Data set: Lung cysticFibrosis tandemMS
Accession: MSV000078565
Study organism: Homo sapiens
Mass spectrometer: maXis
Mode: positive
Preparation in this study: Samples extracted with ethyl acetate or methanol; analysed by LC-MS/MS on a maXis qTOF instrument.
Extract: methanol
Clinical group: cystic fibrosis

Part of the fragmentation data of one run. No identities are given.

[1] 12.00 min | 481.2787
Intermediate (5–25 %): [127.1643, 479.1964, 355.1755, 478.3091, 457.3413, 173.0818, 243.9378, 324.7160, 450.3567, 349.2762, 357.1955, 478.1565, 479.2054, 216.9148]
Dominant (> 25 %): [441.3011, 438.3415, 442.3043, 479.2536, 199.1034, 267.7693, 462.2001, 369.2026, 465.3234, 297.0157, 336.2564, 320.7845, 439.3503, 479.1445]

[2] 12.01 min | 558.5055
Dominant (> 25 %): [555.3117, 158.9657, 555.9981, 197.9709, 164.0780, 122.9507, 218.1060, 499.3815, 308.1795, 432.3356, 469.3058, 344.2305, 522.7490, 354.0815, 188.0984, 304.2664, 333.1518, 430.1625, 275.0914, 431.1368, 489.3933, 269.2656, 529.3058, 485.3439, 556.3030, 201.0733, 555.3931, 451.4170]

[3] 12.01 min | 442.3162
Dominant (> 25 %): [217.1023, 184.1088, 205.0792, 220.0229, 439.3431, 260.1479, 299.1487, 329.1983, 401.2798, 275.1211, 309.1057, 327.2124, 401.2534, 395.9828, 440.2894, 439.4966, 274.0563, 318.0361, 178.0268, 304.9748, 341.1958, 432.8777, 158.9657, 395.2073, 440.3243, 229.0703, 305.9484, 393.3466]

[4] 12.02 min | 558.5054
Dominant (> 25 %): [555.3111, 555.2154, 188.1122, 319.1336, 169.1316, 233.0897, 388.3519, 493.3053, 529.3200, 341.1152, 488.3160, 137.1409, 227.9487, 359.2140, 515.3177, 556.3156, 287.1560, 333.1157, 490.9397, 555.3425, 252.2795, 555.4589, 408.9178, 430.9183, 513.3311, 514.3819, 303.0741, 475.9191]

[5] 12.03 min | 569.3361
Dominant (> 25 %): [226.9511, 430.9077, 567.4652, 430.9637, 514.4360, 431.1083, 417.1700, 566.3525, 295.1093, 213.1051, 527.3262, 362.9263, 333.1121, 264.2683, 567.3662, 405.1489, 228.9590, 305.1592, 309.2214, 435.0953, 458.9322, 158.9759, 300.9651, 408.1618, 567.3163, 277.0286, 433.9342, 363.9275]

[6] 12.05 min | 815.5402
Dominant (> 25 %): [184.0699, 811.6686, 812.6098, 463.2186, 481.2298, 367.2863, 461.2039, 222.9809, 155.0223, 215.0699, 463.3473, 813.4582, 122.0941, 169.0928, 463.0390, 579.3658, 813.5572, 785.3149, 388.8852, 200.0956, 149.1296, 675.0947, 684.8476, 337.2825, 340.9902, 515.5329, 780.4330, 363.2859]

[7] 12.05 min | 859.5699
Dominant (> 25 %): [146.9805, 464.5643, 226.9545, 770.8532, 857.5829, 855.7723, 632.9727, 415.0353, 572.4621, 677.5405, 389.3247, 582.4393, 855.6175, 857.7036, 788.5909, 777.5068, 667.4146, 216.9236, 458.3419, 668.5201, 673.8804, 678.5572, 441.0789, 611.5297, 729.5959, 519.4159, 655.5643, 793.6214]

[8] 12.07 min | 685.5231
Minor (≤ 5 %): [429.0873]
Intermediate (5–25 %): [618.5126, 619.5203, 683.6307, 233.1751]
Dominant (> 25 %): [617.5126, 683.4349]

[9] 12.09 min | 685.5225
Minor (≤ 5 %): [247.1992, 339.2992, 394.4727, 519.4575, 341.0274, 429.1016, 476.3277, 617.0927, 374.2126, 485.9411, 488.8003, 557.4825, 615.4974, 645.0231, 646.5954]
Intermediate (5–25 %): [430.0972, 619.5207, 327.2274, 620.5205]
Dominant (> 25 %): [617.5136, 683.4348, 618.5148]

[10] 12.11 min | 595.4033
Dominant (> 25 %): [525.2837, 526.2946, 576.5823, 264.2683, 304.9820, 175.0953, 315.2255, 184.1035, 592.6676, 270.9661, 211.0972, 440.0183, 184.0793, 225.0534, 294.9418, 573.8339, 592.3809, 243.1245, 367.2978, 385.0695, 533.4703, 167.0913, 339.2909, 168.1550, 337.1437, 458.9342, 527.3125, 168.0905]

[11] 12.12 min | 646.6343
Intermediate (5–25 %): [250.2584, 282.2793, 251.2536, 265.2677, 469.9399, 556.4020, 280.2656, 610.5889, 573.7815, 643.5907, 233.1899, 525.2222, 643.3555, 245.9119, 252.2700, 644.3656, 228.0989, 630.6924, 607.4826, 149.1320, 362.2708, 587.3760]
Dominant (> 25 %): [262.2530, 628.6052, 629.6093, 630.6095, 263.2514, 264.2678]

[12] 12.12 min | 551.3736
Dominant (> 25 %): [481.2617, 482.2656, 409.2517, 465.2382, 177.1149, 158.9783, 266.2740, 173.0689, 549.8282, 174.0780, 298.3492, 430.9306, 296.3340, 224.1530, 548.7977, 549.1520, 197.1573, 477.2958, 549.4203, 274.1487, 401.2739, 503.2517, 549.3602, 270.2755, 281.9338, 277.0952, 287.1392, 337.1072]
